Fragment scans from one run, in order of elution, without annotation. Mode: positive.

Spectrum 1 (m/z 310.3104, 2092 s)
56.9721 42
58.9720 74
69.1020 27
81.0100 18
83.0800 23
95.0450 28
97.0491 32
101.0570 89
110.9650 14
135.0941 16
149.0110 17
265.0550 21
293.1631 14
310.3080 100

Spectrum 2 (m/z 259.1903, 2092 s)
54.9010 42
57.0071 31
95.0380 44
99.0280 30
101.0160 75
110.9950 32
123.1360 100
129.0600 56
133.1451 34
135.0690 36
146.8961 41
175.0711 68
216.9930 41
240.9761 59

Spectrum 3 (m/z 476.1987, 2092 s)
142.0511 100
149.0190 28
150.9931 25
223.1450 51
224.9350 46
227.0640 40
228.0490 27
240.1031 31
240.9631 38
242.1120 26
285.1411 28
301.0681 34
302.0551 35
372.1020 50

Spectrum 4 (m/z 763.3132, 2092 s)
184.0760 100
185.0081 42
186.0330 24
187.1531 6
286.1780 17
746.3181 6

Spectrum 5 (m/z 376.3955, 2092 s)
56.9990 40
80.9981 48
83.0990 39
85.0210 39
95.0920 75
97.1120 37
99.1190 46
111.1250 44
121.1250 45
135.1321 69
147.1481 100
161.0581 82
171.0661 42
341.1650 89

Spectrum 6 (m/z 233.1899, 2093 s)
56.9090 100
69.0510 58
109.1310 27
121.1140 28
135.1050 27
144.8350 25
149.1190 41
162.9480 30
173.1521 34
177.0040 72
177.9740 30
187.0090 31
205.0390 28
215.1840 67

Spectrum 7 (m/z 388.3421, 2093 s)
71.0331 28
72.9181 8
91.0570 11
101.0730 23
111.0171 49
128.9680 100
147.0660 61
166.9090 8
225.0580 8
225.9650 9
227.0900 17
227.9340 10
284.9250 11
355.1050 9

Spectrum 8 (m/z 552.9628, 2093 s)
239.1640 5
241.1740 4
356.6590 24
357.1050 10
383.6520 5
384.7390 100
426.8210 67
468.8730 42
510.9610 19

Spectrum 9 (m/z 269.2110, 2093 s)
54.9170 36
56.9670 11
68.9830 7
70.9790 5
81.1020 8
83.0680 4
95.0640 5
99.0161 100
213.1030 4

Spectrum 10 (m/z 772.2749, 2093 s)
86.0900 17
146.9691 45
184.0690 46
314.3810 100
440.7780 16
467.8481 24
509.8621 43
513.8881 20
541.9420 19
570.5391 32
577.8790 16
592.5621 71
715.0050 30
716.5881 50

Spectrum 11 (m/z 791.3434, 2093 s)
86.0350 7
184.0441 100
314.3390 18
315.3120 29
733.5060 5
775.3650 10

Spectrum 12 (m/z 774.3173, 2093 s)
146.9861 67
183.9880 69
315.2621 67
316.2831 56
384.8000 56
426.7461 64
468.8370 54
510.9401 100
514.9301 67
542.8981 58
578.9730 43
593.5411 93
716.0261 46
717.5340 47

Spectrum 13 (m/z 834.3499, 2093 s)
86.0480 7
184.0311 100
355.0910 7
357.0510 5
651.5760 13
775.6030 7

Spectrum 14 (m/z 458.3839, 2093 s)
71.0631 17
74.0100 10
88.0841 17
127.1400 100
153.0511 16
181.1530 41
185.1070 11
194.1061 10
199.0390 24
203.1760 45
308.3630 66
315.0520 17
356.3031 12
416.2810 12

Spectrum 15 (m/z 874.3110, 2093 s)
184.0150 24
314.3240 100
315.3070 4
815.6310 5

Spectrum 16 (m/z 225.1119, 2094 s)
55.0190 54
79.0910 25
81.0180 19
81.9740 15
83.0790 15
84.9500 22
90.9841 26
105.0390 29
105.9040 19
107.0410 87
120.0820 100
153.1461 32
180.1830 21
183.0401 23

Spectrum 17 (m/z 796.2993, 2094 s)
86.0410 6
184.1181 100
185.0910 19
738.5650 5

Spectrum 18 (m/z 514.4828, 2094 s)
80.9220 5
88.1050 100
97.0810 6
100.0701 19
118.9721 6
356.7420 40
357.3151 8
384.8030 46
398.8761 10
399.7700 8
442.0901 5
458.0591 5
458.3930 9
488.4431 5

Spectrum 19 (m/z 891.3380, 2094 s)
147.0810 25
223.2440 12
314.2860 100
416.9200 12
513.3320 12
587.2131 15
601.4380 17
623.5750 41
623.9090 12
625.5130 14
676.9420 16
747.3840 22
806.6610 92
874.2770 23

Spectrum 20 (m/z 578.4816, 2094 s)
69.0100 21
71.0480 21
83.0100 25
95.0300 20
97.1160 23
111.0890 25
239.0650 19
267.1451 31
283.1520 60
295.1281 21
307.1270 100
531.4960 44
531.8350 22
561.4561 67

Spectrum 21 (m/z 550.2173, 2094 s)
221.1220 9
224.9530 5
239.0090 8
239.9760 8
240.9990 5
242.0081 8
356.9951 9
372.0511 5
384.6970 100
426.6931 58
427.2220 5
468.8860 35
497.2511 6
510.9840 17

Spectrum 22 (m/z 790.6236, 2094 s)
86.0810 8
184.0441 100
185.0990 24
186.0110 11
731.6420 7

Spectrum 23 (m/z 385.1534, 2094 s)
149.0361 25
167.0040 26
221.0620 27
223.0871 37
225.0050 62
225.9940 28
227.0820 100
229.0310 21
239.0591 26
240.8390 25
297.0790 20
299.0140 20
301.0450 38
358.8170 23

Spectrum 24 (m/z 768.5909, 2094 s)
86.1080 4
184.0040 100
185.1030 15
628.6050 8

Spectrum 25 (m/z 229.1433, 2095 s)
55.0491 14
56.9210 6
69.0651 29
83.0301 7
88.0550 7
94.9361 8
97.0730 4
100.1031 100
105.1200 5
108.0430 12
109.0990 5
114.1050 14
115.0820 12
150.9380 10

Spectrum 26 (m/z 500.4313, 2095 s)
73.9721 100
102.1320 5
139.0550 4
203.1410 16

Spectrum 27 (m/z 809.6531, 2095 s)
86.0451 7
146.9641 6
184.0240 100
185.0070 13
604.6040 6
626.5590 28
750.6691 15

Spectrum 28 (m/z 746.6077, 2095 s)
146.9580 6
184.0800 100
184.9990 16
286.2120 8
601.5950 4
623.5240 28

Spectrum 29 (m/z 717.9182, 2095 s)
184.0171 32
387.0060 35
400.7800 29
428.8491 80
443.8590 34
470.9050 78
485.8150 43
512.9070 100
516.7750 27
523.8950 24
544.9460 30
565.9521 26
580.9580 59
607.9690 38

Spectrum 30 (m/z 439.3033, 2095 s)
56.9911 11
327.0570 86
379.3690 11
383.1060 100

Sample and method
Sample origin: Homo sapiens
MS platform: Orbitrap Eclipse
Run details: material: plasma (NIST SRM 1950 reference material); method: MS/MS in quadrupole linear ion trap
Dataset: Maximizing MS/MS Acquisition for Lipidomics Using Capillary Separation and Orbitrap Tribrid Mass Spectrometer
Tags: lipidomics, nanoLC, tribrid instrument
